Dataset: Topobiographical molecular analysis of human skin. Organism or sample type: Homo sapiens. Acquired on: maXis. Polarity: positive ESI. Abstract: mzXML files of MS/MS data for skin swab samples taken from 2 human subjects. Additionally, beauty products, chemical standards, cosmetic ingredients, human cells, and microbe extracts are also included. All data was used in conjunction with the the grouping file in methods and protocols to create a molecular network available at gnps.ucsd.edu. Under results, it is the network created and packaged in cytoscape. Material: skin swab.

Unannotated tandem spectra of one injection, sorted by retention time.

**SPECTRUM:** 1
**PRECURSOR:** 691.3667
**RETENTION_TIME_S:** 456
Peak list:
95.0843[4];
105.0328[4];
149.1365[4];
178.1100[4];
221.0814[5];
223.1051[4];
227.1282[7];
232.1302[5];
239.2417[4];
297.2418[5];
306.1777[5];
309.1908[7];
327.2051[4];
328.1913[4];
393.3367[4];
399.2298[4];
401.2424[4];
425.3740[4];
429.7646[4];
466.3341[5];
571.4158[27];
572.4136[6];
587.4023[4];
611.4080[5];
614.7793[4];
637.4636[5];
665.3914[5];
680.9721[6];
681.4808[7];
681.9830[7];
683.9715[4];
687.5413[7];
688.5476[4];
689.4205[5];
689.4950[11];
691.3657[100]
END

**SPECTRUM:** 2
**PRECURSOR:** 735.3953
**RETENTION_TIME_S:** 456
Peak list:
91.0510[6];
99.0427[7];
104.9901[7];
128.0561[7];
163.1089[10];
173.0939[5];
179.1437[7];
217.0823[7];
221.1363[6];
222.1469[5];
227.0692[6];
227.1291[6];
241.1428[6];
241.9400[6];
249.0641[5];
255.1280[6];
259.0841[6];
287.1543[6];
321.2660[6];
337.1018[7];
365.1420[9];
369.1933[6];
380.2500[5];
389.3015[6];
404.2108[5];
455.3353[6];
527.3720[10];
615.4437[38];
616.4473[19];
617.4490[6];
634.4473[9];
635.4534[8];
647.3452[6];
703.5140[6];
733.4269[10];
735.3892[100]
END

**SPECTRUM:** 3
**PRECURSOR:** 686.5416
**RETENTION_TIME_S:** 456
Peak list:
99.0447[11];
105.0675[12];
107.0823[9];
127.1465[10];
133.0851[10];
133.1040[11];
155.1418[10];
163.1470[11];
177.0873[11];
178.1419[9];
193.1515[11];
204.1120[11];
210.0416[10];
265.1494[9];
287.1509[16];
300.2302[11];
311.2919[10];
315.2048[11];
337.0918[11];
343.1540[10];
358.3712[11];
391.2505[11];
418.2569[10];
439.3174[10];
455.7280[11];
569.2623[10];
571.4183[21];
589.4257[66];
590.4371[23];
646.4755[10];
650.4802[10];
651.4354[13];
669.5129[27];
670.5194[17];
680.9751[13];
686.5370[100]
END

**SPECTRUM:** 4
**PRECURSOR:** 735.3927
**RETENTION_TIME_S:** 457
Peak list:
117.0520[6];
136.0818[6];
156.0943[7];
162.0899[5];
187.1533[6];
203.0710[7];
214.1339[6];
227.0663[5];
228.1311[5];
234.1795[5];
261.2428[5];
337.1004[6];
361.2224[8];
365.1343[15];
365.2085[6];
366.2274[7];
379.3204[7];
391.2817[8];
408.2824[5];
409.4000[5];
435.3193[10];
479.3010[6];
486.4221[5];
510.3122[5];
571.3375[5];
615.4417[22];
616.4473[24];
617.4989[5];
634.4525[14];
635.4642[7];
655.4957[6];
703.5988[6];
719.5248[6];
732.5057[7];
733.4036[6];
735.3943[100]
END

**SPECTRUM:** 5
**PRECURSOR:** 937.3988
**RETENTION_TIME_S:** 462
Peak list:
89.1132[71];
111.1497[61];
177.1995[61];
184.1891[61];
193.2351[61];
229.2741[81];
237.1981[61];
239.2701[81];
317.3890[74];
349.4083[61];
407.5002[74];
452.5238[100];
482.4788[74];
485.6774[68];
501.6641[61];
521.6549[74];
577.6746[52];
594.5385[68];
606.7754[58];
780.9100[68];
852.0978[61];
855.1440[61];
889.1488[61]
END

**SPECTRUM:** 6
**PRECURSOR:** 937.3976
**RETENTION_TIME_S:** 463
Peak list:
93.1282[66];
109.1315[66];
149.1898[72];
170.1082[69];
177.2022[62];
179.2120[69];
209.2484[72];
224.2848[62];
273.2630[59];
286.2316[59];
294.3536[84];
323.3373[62];
343.3789[59];
372.4571[59];
415.4640[62];
415.4924[66];
469.5102[81];
470.9808[91];
493.1616[59];
497.6742[59];
535.6796[97];
536.4578[62];
543.7466[66];
597.6805[81];
629.8764[59];
675.8990[62];
705.2322[59];
711.9344[62];
756.8510[75];
762.9912[72];
764.0298[72];
775.9888[59];
777.1470[59];
922.1635[62];
935.2703[100]
END

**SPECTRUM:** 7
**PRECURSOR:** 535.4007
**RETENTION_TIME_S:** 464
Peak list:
102.0990[18];
133.1259[36];
135.1615[21];
146.1394[17];
167.1574[17];
210.1860[26];
246.2235[17];
261.3156[22];
265.2552[16];
276.2450[17];
280.3283[16];
299.1551[16];
313.3096[22];
313.3694[27];
320.7766[19];
327.3055[17];
333.2899[20];
366.3131[16];
385.3744[16];
421.3683[15];
429.9753[18];
493.4848[44];
494.4872[20];
505.7809[17];
515.9923[16];
517.5472[17];
519.5441[27];
527.0565[100];
527.5536[64];
528.0606[35];
528.5643[24];
529.5316[43];
530.0371[45];
533.5375[36];
533.6373[22]
END

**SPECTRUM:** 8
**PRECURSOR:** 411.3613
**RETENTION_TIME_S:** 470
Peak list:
101.0612[3];
107.0483[3];
109.1001[3];
121.1023[5];
130.0958[3];
131.0864[3];
135.1210[3];
139.1487[3];
145.1005[3];
146.0701[3];
157.1012[4];
165.1620[3];
175.1087[3];
177.0911[10];
201.1180[4];
203.1730[3];
217.1556[3];
233.0399[3];
255.2176[3];
267.0457[3];
273.1644[3];
297.0694[3];
321.6903[3];
323.2755[3];
339.2284[3];
344.6621[3];
351.3081[3];
357.2469[3];
366.4024[3];
377.1897[3];
392.3753[3];
393.3669[4];
395.3733[4];
396.3685[3];
396.4227[3];
411.3614[100]
END

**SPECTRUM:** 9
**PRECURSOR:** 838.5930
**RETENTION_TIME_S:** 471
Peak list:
115.1133[6];
117.0691[4];
125.0977[5];
136.0770[4];
163.1089[4];
173.1567[5];
189.1056[3];
191.1012[3];
209.0727[4];
223.0397[4];
249.1896[4];
298.7473[4];
309.2537[3];
319.0640[4];
337.1021[5];
355.3103[4];
365.1354[4];
399.2377[3];
407.2463[3];
507.3787[3];
509.3960[5];
522.3383[3];
523.3594[25];
524.3618[5];
603.4105[4];
691.4637[4];
789.5343[4];
827.5157[4];
834.6434[15];
834.7319[4];
835.5714[5];
835.6442[15];
836.5787[4];
836.6453[4];
836.7723[5];
838.5928[100]
END

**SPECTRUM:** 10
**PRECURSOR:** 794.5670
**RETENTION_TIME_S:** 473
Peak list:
135.0793[10];
139.0525[6];
145.1022[4];
177.0966[5];
184.0717[4];
191.1480[4];
207.1254[4];
237.1485[4];
241.1336[5];
243.1817[4];
264.1231[5];
268.2784[4];
296.1004[5];
297.1893[4];
320.1553[5];
327.2088[5];
365.1369[18];
365.2464[6];
377.1939[5];
403.3161[5];
421.2224[4];
428.2905[4];
465.3742[11];
485.3416[6];
523.4607[5];
525.3638[4];
533.3964[4];
569.3052[6];
773.5960[9];
790.6110[18];
791.5410[5];
791.6171[14];
792.4180[5];
792.5899[7];
792.6291[10];
794.5670[100]
END

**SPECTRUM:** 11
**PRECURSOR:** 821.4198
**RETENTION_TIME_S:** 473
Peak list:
105.0308[7];
123.0419[7];
135.1163[6];
138.0649[6];
177.0899[16];
178.0931[8];
201.0588[6];
201.1123[13];
221.1510[6];
233.1674[6];
255.1519[10];
283.2574[11];
305.0801[13];
305.1732[6];
333.1661[6];
337.1188[6];
345.1347[9];
391.1318[6];
411.3603[14];
418.2123[6];
445.2170[6];
450.2838[6];
475.3407[8];
477.2474[6];
479.3009[6];
483.2318[6];
521.3068[6];
527.2201[6];
541.9526[6];
577.2930[8];
599.2830[24];
617.2943[12];
802.4977[9];
818.6089[7];
819.5495[9];
821.4176[100]
END

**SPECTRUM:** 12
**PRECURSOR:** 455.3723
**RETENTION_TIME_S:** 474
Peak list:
107.0836[4];
112.0833[4];
113.0557[3];
125.0952[4];
137.1041[4];
143.1033[6];
144.1101[3];
151.0916[5];
151.1488[3];
155.1122[3];
165.1237[4];
173.1494[4];
174.1357[4];
191.1755[4];
193.0798[4];
198.1320[4];
199.1305[10];
210.1148[4];
221.2264[6];
239.1741[3];
239.2364[9];
273.0013[3];
289.2449[3];
313.2724[11];
349.2616[3];
361.3250[9];
362.3342[7];
413.2077[3];
413.3679[5];
417.3428[5];
435.3356[4];
437.3280[4];
438.3667[4];
452.4153[3];
453.2868[4];
455.3716[100]
END

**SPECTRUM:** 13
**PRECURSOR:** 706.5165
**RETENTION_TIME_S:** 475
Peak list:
112.0496[2];
133.0824[2];
157.0670[2];
158.0378[1];
160.9932[1];
162.1152[1];
177.1218[1];
222.1470[1];
227.1322[2];
239.1618[1];
243.1259[2];
243.1539[1];
248.1175[1];
261.1075[1];
295.2141[1];
314.2632[1];
365.1353[48];
365.2433[2];
366.1384[6];
367.1377[3];
374.2455[1];
377.3257[3];
379.3435[1];
431.2323[2];
522.4514[1];
542.4897[2];
685.5519[2];
686.5434[2];
692.4473[2];
702.5632[8];
703.4655[2];
703.5638[13];
704.4343[1];
704.5490[2];
706.5160[100]
END

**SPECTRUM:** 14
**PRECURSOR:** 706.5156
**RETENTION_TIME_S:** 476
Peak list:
108.0866[4];
113.0895[4];
140.0789[4];
151.0974[4];
157.0794[4];
175.1271[4];
183.2032[4];
193.1212[4];
222.1381[4];
276.2003[4];
365.1339[97];
366.1344[27];
367.1411[11];
367.2096[8];
377.3148[6];
381.1850[4];
413.2195[7];
431.2325[10];
481.3543[4];
493.4100[4];
537.3018[4];
542.4330[13];
543.4403[9];
550.3903[5];
551.3002[5];
571.4577[5];
643.6125[4];
670.4784[7];
685.5297[4];
702.5631[9];
703.4614[4];
703.5022[7];
703.5594[17];
704.2315[4];
704.4601[5];
706.5157[100]
END

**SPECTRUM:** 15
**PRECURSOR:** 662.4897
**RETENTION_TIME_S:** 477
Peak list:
125.0969[2];
126.0326[2];
130.1638[2];
142.0814[2];
145.1214[2];
167.0813[2];
171.0623[2];
175.1323[2];
243.2127[2];
268.1351[1];
295.1398[2];
300.7886[2];
333.2959[2];
337.1041[2];
344.2156[2];
347.1950[2];
365.1411[2];
369.2507[2];
388.2393[2];
411.3491[2];
421.3425[2];
437.3279[2];
439.7676[2];
527.4321[3];
551.3189[2];
619.4319[2];
642.5195[2];
657.9505[2];
658.5338[3];
659.2975[2];
659.4897[4];
659.5317[5];
660.3953[2];
660.4482[2];
660.9066[2];
662.4888[100]
END

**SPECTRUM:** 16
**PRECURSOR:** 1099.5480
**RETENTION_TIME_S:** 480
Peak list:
101.0613[7];
105.0334[22];
106.0364[3];
111.0424[6];
123.0426[7];
129.0536[6];
145.1023[3];
153.0885[3];
159.0783[4];
177.0896[100];
178.0923[9];
183.0984[11];
201.1088[12];
231.1379[3];
255.1573[10];
335.1906[3];
377.1947[57];
378.1997[14];
379.2113[4];
383.2053[3];
534.8624[3];
577.3021[29];
578.3019[12];
579.3095[7];
705.3515[3];
707.3747[3];
723.3661[3];
777.4070[18];
778.4084[8];
779.4131[5];
905.4561[8];
906.4391[3];
923.4535[4];
924.4706[3];
977.5148[7];
978.5126[4]
END

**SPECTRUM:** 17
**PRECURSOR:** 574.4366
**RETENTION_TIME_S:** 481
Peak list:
91.0473[4];
115.0537[4];
125.0903[3];
141.1185[4];
160.9911[5];
199.1323[6];
202.1004[5];
218.0384[3];
224.0981[3];
233.0854[4];
268.7443[4];
273.0341[4];
274.1720[4];
329.2043[5];
337.1084[4];
341.3115[3];
365.1172[3];
366.1208[4];
377.3481[4];
383.3035[6];
405.3510[3];
407.3268[3];
434.4845[3];
456.3311[3];
537.0115[3];
537.3387[3];
538.3762[3];
540.9487[3];
554.4459[3];
554.4778[6];
555.4432[3];
556.3956[4];
571.3892[8];
572.3704[3];
572.6735[3];
574.4349[100]
END

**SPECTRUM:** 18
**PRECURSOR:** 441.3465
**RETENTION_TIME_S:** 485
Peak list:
113.1360[4];
116.0281[3];
121.1044[3];
123.0793[5];
136.1211[4];
137.1297[4];
141.1090[3];
149.1389[4];
151.1145[4];
155.0725[4];
157.0819[4];
159.1120[3];
171.0987[4];
177.1614[3];
178.0994[3];
183.1155[4];
191.1048[3];
203.1814[3];
219.1730[4];
229.1591[4];
233.1157[4];
257.1836[3];
273.2279[4];
286.2521[5];
292.1961[4];
313.2453[4];
331.1984[4];
352.3671[4];
378.7047[4];
421.3584[3];
422.3788[4];
423.3190[4];
429.2702[3];
439.3038[4];
439.3559[9];
441.3528[100]
END

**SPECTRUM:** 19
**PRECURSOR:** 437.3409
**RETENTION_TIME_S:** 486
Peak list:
111.0780[4];
121.0991[3];
123.1170[3];
131.0863[2];
133.0886[4];
157.1009[4];
159.1168[2];
165.1287[2];
169.1047[3];
173.1317[7];
185.0980[3];
185.1284[5];
186.1264[2];
187.1114[2];
187.1506[4];
188.1499[3];
189.1566[4];
193.1377[2];
195.1196[4];
199.1491[3];
203.1757[2];
208.1166[2];
213.1215[4];
221.1553[3];
223.1437[3];
225.1209[3];
228.1880[2];
239.1420[4];
251.1450[3];
331.2418[3];
334.2555[3];
390.2828[3];
419.3701[7];
435.3181[6];
435.3592[2];
437.3391[100]
END

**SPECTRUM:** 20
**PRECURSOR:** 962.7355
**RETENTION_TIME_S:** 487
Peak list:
111.0731[3];
115.1064[3];
121.1022[4];
124.1093[3];
159.1393[3];
173.1525[7];
175.1358[3];
180.0923[3];
185.1323[3];
231.1922[7];
238.0592[3];
289.2342[5];
290.2351[3];
291.2379[3];
311.2183[3];
323.1861[3];
343.2093[3];
347.2679[3];
391.3480[3];
447.2858[3];
459.3223[4];
505.3546[4];
506.3551[6];
577.3550[3];
598.4248[3];
693.5723[3];
697.4260[3];
717.4939[3];
895.5397[3];
945.7103[6];
947.7045[3];
958.6284[4];
959.5576[3];
960.6184[4];
960.6971[5];
962.7346[100]
END

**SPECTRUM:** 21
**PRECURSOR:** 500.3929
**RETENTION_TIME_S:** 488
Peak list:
97.0623[9];
99.0803[9];
101.0572[11];
105.0716[9];
109.1018[9];
121.0607[9];
129.0560[12];
131.0841[21];
139.0738[10];
151.0974[12];
158.0977[9];
159.1168[11];
177.0934[14];
181.1197[9];
201.1489[11];
207.1082[9];
209.1151[64];
210.1178[23];
213.1052[9];
215.1037[9];
227.1258[46];
230.7691[10];
239.2349[12];
276.1209[9];
346.2029[9];
439.2666[9];
459.3222[100];
460.3287[23];
465.3564[62];
467.3647[14];
475.2874[9];
482.9508[9];
483.3671[82];
484.3672[23];
485.3756[14];
498.3854[19]
END

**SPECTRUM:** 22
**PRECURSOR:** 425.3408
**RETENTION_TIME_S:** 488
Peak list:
93.0731[10];
95.0805[9];
103.0576[9];
107.0435[16];
109.0624[8];
110.0696[9];
119.0869[30];
121.1001[8];
125.0583[14];
135.1140[9];
145.0998[8];
161.0108[8];
161.1344[9];
184.1247[8];
187.1450[9];
211.1378[8];
217.1923[8];
220.1796[9];
227.1771[10];
229.1260[8];
243.2003[8];
247.2351[9];
257.2297[8];
267.2698[10];
271.2322[9];
297.2509[8];
313.2380[8];
381.3713[8];
408.3813[11];
408.4388[8];
409.3426[27];
410.3487[9];
423.1948[21];
423.3046[8];
423.3481[12];
425.3389[100]
END

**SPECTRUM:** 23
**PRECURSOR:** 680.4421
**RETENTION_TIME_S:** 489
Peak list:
123.1146[13];
135.1185[8];
147.1184[10];
191.0022[10];
191.0380[9];
228.1279[8];
231.0802[8];
269.1885[9];
291.0756[9];
295.1363[8];
309.2607[8];
318.2405[8];
335.2029[8];
337.1030[60];
338.1104[19];
345.1788[8];
363.2548[10];
365.1347[100];
366.1348[22];
367.1356[8];
367.7506[9];
437.3421[8];
440.1886[8];
491.3451[9];
493.3611[8];
507.3652[8];
525.1129[9];
532.3083[8];
603.4598[10];
645.4697[9];
647.4439[9];
663.4520[11];
677.4235[16];
677.4412[16];
677.4869[14];
680.4373[72]
END

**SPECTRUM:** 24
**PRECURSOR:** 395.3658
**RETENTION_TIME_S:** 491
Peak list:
104.0551[6];
105.0309[6];
111.1192[11];
126.0549[7];
133.0969[11];
135.1153[12];
139.1463[6];
147.1475[7];
151.0893[7];
151.1561[6];
161.1359[8];
173.1306[6];
177.0893[14];
178.1658[7];
180.1857[6];
184.1221[7];
195.1195[7];
200.1464[7];
201.1518[6];
201.1716[10];
211.1276[7];
227.1832[11];
239.0542[7];
242.1999[7];
247.2390[6];
289.2827[6];
301.2164[6];
337.1042[9];
359.2601[8];
376.3716[7];
377.3199[10];
378.2253[6];
378.3220[9];
393.2896[7];
393.3463[16];
395.3670[100]
END

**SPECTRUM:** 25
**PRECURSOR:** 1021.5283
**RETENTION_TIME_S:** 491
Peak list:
105.0329[13];
113.0599[9];
142.1194[8];
143.0048[8];
177.0900[15];
208.1454[7];
225.0367[9];
249.8901[9];
255.1589[10];
295.1365[8];
296.1552[9];
305.0760[8];
339.1954[8];
409.2310[8];
423.1903[11];
445.2372[19];
446.2245[11];
469.3120[8];
487.1765[9];
505.1960[9];
511.3501[8];
545.2327[8];
599.2822[10];
605.3953[8];
617.2814[10];
677.3484[15];
741.3774[8];
799.3887[37];
800.3940[11];
817.3912[20];
818.4045[9];
881.3746[11];
1000.5547[10];
1017.6969[9];
1019.6844[9];
1021.5225[100]
END

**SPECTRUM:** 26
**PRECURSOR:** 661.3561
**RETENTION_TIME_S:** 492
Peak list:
105.0716[7];
120.0826[7];
139.0782[7];
142.9384[13];
143.1046[8];
155.1914[9];
177.0926[12];
199.0986[8];
208.1223[7];
215.1124[7];
221.1406[7];
240.0939[7];
286.2285[8];
309.2758[22];
313.2650[9];
335.1794[8];
351.2484[9];
385.3847[7];
393.3564[9];
405.2988[11];
421.3298[7];
464.2432[9];
467.3655[15];
468.3747[7];
507.4079[20];
508.4045[7];
509.4140[9];
510.2714[7];
541.4018[32];
542.4141[13];
557.4107[9];
607.4952[8];
644.4500[12];
659.3842[11];
659.4766[25];
661.3541[100]
END

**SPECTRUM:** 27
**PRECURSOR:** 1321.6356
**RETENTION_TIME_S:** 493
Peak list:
105.0338[3];
111.0415[2];
113.0408[1];
129.0618[1];
177.0899[13];
183.1027[2];
201.1054[3];
255.1563[2];
256.1602[2];
377.1948[6];
378.1974[5];
379.1956[2];
383.1942[2];
401.2212[2];
402.2193[4];
577.2994[1];
578.3072[1];
599.2751[3];
745.3405[6];
746.3495[2];
778.4098[1];
798.8743[1];
799.3831[3];
800.3967[2];
945.4569[3];
946.4650[2];
999.4923[2];
1000.4758[1];
1074.2845[2];
1199.5925[4];
1316.6758[4];
1317.6802[9];
1318.6841[8];
1319.6754[4];
1319.8252[1];
1321.6344[100]
END

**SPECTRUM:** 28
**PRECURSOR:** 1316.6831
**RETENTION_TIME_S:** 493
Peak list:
89.0774[5];
105.0320[20];
111.0408[7];
123.0424[9];
165.0904[9];
169.0995[5];
177.0898[68];
178.0915[11];
183.1013[19];
201.1092[23];
202.1127[8];
213.1283[5];
255.1592[7];
265.1427[5];
267.1625[6];
371.9833[7];
377.1932[100];
378.1998[27];
383.2074[25];
384.2121[6];
401.2143[20];
402.2210[7];
455.2478[10];
455.2586[5];
472.2451[5];
511.2572[7];
545.2245[12];
577.2975[7];
578.3084[5];
631.3043[5];
745.3436[14];
777.4089[9];
799.3881[9];
945.4392[8];
1200.5994[6];
1316.6772[69]
END

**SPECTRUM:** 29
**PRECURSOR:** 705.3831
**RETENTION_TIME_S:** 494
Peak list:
127.0389[3];
131.9801[3];
142.9326[7];
193.0437[4];
195.1242[3];
215.0890[4];
235.1447[3];
239.0874[5];
241.1519[3];
243.1185[5];
244.1187[5];
251.1423[3];
253.1027[3];
267.1494[3];
287.1382[5];
333.1622[3];
365.1350[55];
366.1392[8];
367.1396[3];
377.2319[3];
405.2926[4];
449.2339[3];
451.3582[4];
453.2557[3];
541.3830[4];
585.4301[36];
586.4396[12];
604.4459[8];
605.4516[6];
606.4504[4];
625.4807[5];
671.4358[3];
702.6354[5];
703.4749[5];
703.5255[4];
705.3818[100]
END

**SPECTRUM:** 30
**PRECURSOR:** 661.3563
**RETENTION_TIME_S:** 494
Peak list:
105.0715[5];
109.1009[4];
110.1154[4];
119.0868[4];
131.0817[5];
133.0839[12];
142.9405[7];
144.9345[4];
195.0571[7];
217.0968[5];
223.1525[6];
229.1410[6];
239.0799[6];
243.1567[4];
254.1412[4];
265.1065[7];
287.1396[5];
309.2779[9];
313.2671[7];
357.2353[4];
377.1945[7];
438.3717[5];
457.4143[7];
467.3831[6];
541.4065[28];
542.4069[13];
581.4641[9];
601.4305[4];
605.4880[5];
607.4967[6];
623.4410[7];
624.4509[4];
650.9612[9];
651.9766[7];
659.4689[15];
661.3558[100]
END

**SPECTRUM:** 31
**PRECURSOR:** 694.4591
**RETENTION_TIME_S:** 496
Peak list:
97.1034[3];
107.0824[4];
111.0815[4];
123.1235[4];
125.0940[6];
129.0706[3];
129.0932[3];
145.1028[4];
147.1113[3];
157.1119[4];
173.0940[4];
197.9977[3];
211.0900[5];
213.1052[5];
221.1170[4];
227.1259[7];
257.1741[4];
291.1199[3];
300.0857[3];
379.2414[4];
380.2230[3];
380.2657[3];
399.3293[3];
400.2339[4];
401.2266[4];
483.3749[3];
503.3715[4];
507.3700[3];
509.3872[5];
637.4639[3];
655.4841[4];
673.4883[4];
691.4798[9];
692.4446[4];
692.4865[5];
694.4559[100]
END

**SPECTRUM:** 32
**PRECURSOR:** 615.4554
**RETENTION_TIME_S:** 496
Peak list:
108.0846[8];
133.0811[10];
139.1510[9];
145.0975[10];
147.1113[9];
153.1573[10];
159.1118[12];
178.1154[10];
186.1292[8];
212.1398[8];
213.1226[10];
221.1347[10];
237.0358[10];
279.2352[8];
309.2768[19];
335.2232[9];
338.1051[9];
403.3041[8];
414.2778[9];
421.2264[11];
422.2431[8];
427.3660[13];
441.3451[12];
447.3465[8];
480.8081[9];
559.5656[8];
563.7355[10];
583.4507[15];
596.4520[8];
597.4805[8];
601.4705[25];
607.4420[21];
612.4491[10];
613.4148[19];
613.4617[17];
615.4529[100]
END

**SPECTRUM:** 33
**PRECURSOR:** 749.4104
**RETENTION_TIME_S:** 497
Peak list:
115.1134[4];
117.0691[5];
121.1132[5];
123.1191[4];
133.0995[4];
161.0966[4];
161.1255[4];
167.1404[5];
173.1525[7];
212.1819[5];
226.0847[4];
231.1926[7];
239.0829[8];
257.0052[4];
269.7256[4];
272.1923[4];
298.7337[4];
347.2692[4];
365.1317[8];
366.1360[6];
375.2154[5];
379.1654[4];
550.3251[4];
593.3630[4];
629.4600[27];
630.4576[8];
631.4924[5];
632.4771[4];
647.4669[5];
648.4804[16];
743.0558[6];
746.6541[6];
747.4647[11];
747.5504[6];
747.6636[6];
749.4078[100]
END

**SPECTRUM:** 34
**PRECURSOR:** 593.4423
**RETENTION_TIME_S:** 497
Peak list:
117.0885[4];
131.0877[4];
133.0866[9];
135.0840[5];
153.0909[3];
175.1323[4];
177.1033[5];
187.1342[3];
203.1730[3];
234.1490[4];
239.1772[4];
247.1570[4];
260.1991[3];
321.1058[4];
334.1830[4];
398.3525[4];
413.3776[3];
415.3873[4];
436.3513[4];
457.3084[4];
485.3570[5];
530.3793[4];
577.3851[7];
577.4527[4];
578.5189[4];
584.9250[9];
585.4330[10];
587.4091[7];
588.4208[3];
588.7904[3];
590.3990[6];
590.4734[3];
591.3615[6];
591.4268[8];
593.4409[100]
END

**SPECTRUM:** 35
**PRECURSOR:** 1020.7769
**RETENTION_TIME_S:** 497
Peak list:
113.0895[5];
122.0602[4];
133.0880[11];
138.1327[5];
173.1494[8];
199.1463[5];
201.1292[4];
232.1909[4];
239.2325[4];
289.2405[9];
290.1505[6];
290.2351[4];
300.6714[6];
309.0860[5];
328.1194[5];
347.2790[5];
349.2515[4];
386.2557[4];
425.3004[4];
433.2711[5];
450.3159[4];
510.3118[4];
535.3726[4];
603.4058[5];
641.4003[4];
703.9309[4];
737.4956[4];
748.3934[4];
965.7312[4];
983.6195[4];
1003.7542[6];
1017.6949[4];
1017.8515[4];
1018.5156[7];
1018.6691[10];
1020.7717[100]
END

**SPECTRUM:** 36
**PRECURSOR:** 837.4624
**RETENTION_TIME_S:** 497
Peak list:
93.0731[8];
97.0623[8];
115.1155[9];
127.0524[8];
129.0525[9];
143.1118[9];
145.0999[8];
160.1190[9];
174.1549[8];
185.1297[9];
191.1057[9];
197.2207[8];
227.1741[9];
245.9333[8];
273.0571[8];
287.1779[9];
309.2705[11];
343.1393[10];
399.2816[8];
414.1766[9];
418.2814[10];
526.3166[9];
546.3074[8];
587.2842[9];
660.6102[9];
674.5413[8];
717.5070[26];
718.5104[26];
719.5164[9];
736.5222[18];
737.5258[15];
833.2164[8];
834.5403[11];
835.5735[9];
835.6152[14];
837.4614[100]
END

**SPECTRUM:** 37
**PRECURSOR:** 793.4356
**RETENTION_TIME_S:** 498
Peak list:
97.0975[7];
100.0485[6];
109.0603[6];
111.0773[6];
113.0599[7];
133.0834[6];
191.1040[7];
213.1110[6];
239.1064[6];
275.1967[7];
283.2027[6];
283.2763[6];
289.1624[6];
295.2325[8];
346.2325[7];
355.0556[6];
363.0800[6];
365.1334[20];
366.1363[7];
367.2110[8];
425.3783[9];
447.3118[8];
448.3204[6];
449.2997[6];
477.3572[6];
673.4824[26];
674.4918[17];
679.3727[6];
691.4787[10];
692.4865[12];
705.3741[8];
790.6700[8];
791.5456[11];
791.5845[12];
791.6830[11];
793.4349[100]
END

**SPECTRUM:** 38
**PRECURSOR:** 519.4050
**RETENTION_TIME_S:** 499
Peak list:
101.0940[9];
115.1104[26];
173.1201[10];
173.1518[34];
177.0881[15];
181.1236[10];
214.1542[10];
221.0785[10];
231.1982[16];
239.9402[10];
241.2014[21];
242.1998[10];
243.1692[9];
269.7153[31];
270.2096[11];
291.2249[15];
298.7404[17];
299.2423[20];
330.2438[11];
359.2524[10];
377.1915[12];
389.2505[11];
395.8168[10];
466.3317[9];
481.3224[10];
503.4410[10];
510.8914[75];
511.3913[71];
511.8968[17];
512.3973[10];
513.3703[58];
513.8674[29];
517.3809[25];
519.3998[100]
END

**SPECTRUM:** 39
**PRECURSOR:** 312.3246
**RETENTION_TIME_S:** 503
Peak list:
105.0317[11];
107.0844[4];
115.0514[6];
116.1095[5];
121.1044[4];
139.0759[5];
139.1063[6];
141.0901[5];
143.1069[6];
149.0569[10];
155.0997[5];
161.1319[5];
183.1170[5];
193.1127[5];
193.1597[5];
203.1190[5];
213.1776[5];
219.2141[5];
235.2026[5];
275.2724[5];
276.2067[4];
312.3245[100]
END

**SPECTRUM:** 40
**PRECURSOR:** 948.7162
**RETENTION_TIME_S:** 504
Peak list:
133.0879[10];
176.1519[9];
205.1586[11];
210.1089[8];
259.1545[8];
285.1767[9];
290.2045[9];
313.2734[8];
333.1006[9];
353.3007[9];
357.2805[9];
381.2004[8];
413.2706[9];
429.1383[9];
453.3077[8];
463.2712[8];
497.3658[10];
602.4536[9];
603.4984[8];
633.4141[9];
633.5042[8];
649.4613[8];
664.4377[10];
680.4403[9];
691.4427[9];
725.9809[8];
728.3989[8];
788.5178[9];
890.4775[9];
932.6858[12];
932.7283[9];
944.6443[10];
944.7161[11];
945.6922[15];
945.7385[19];
948.7153[100]
END
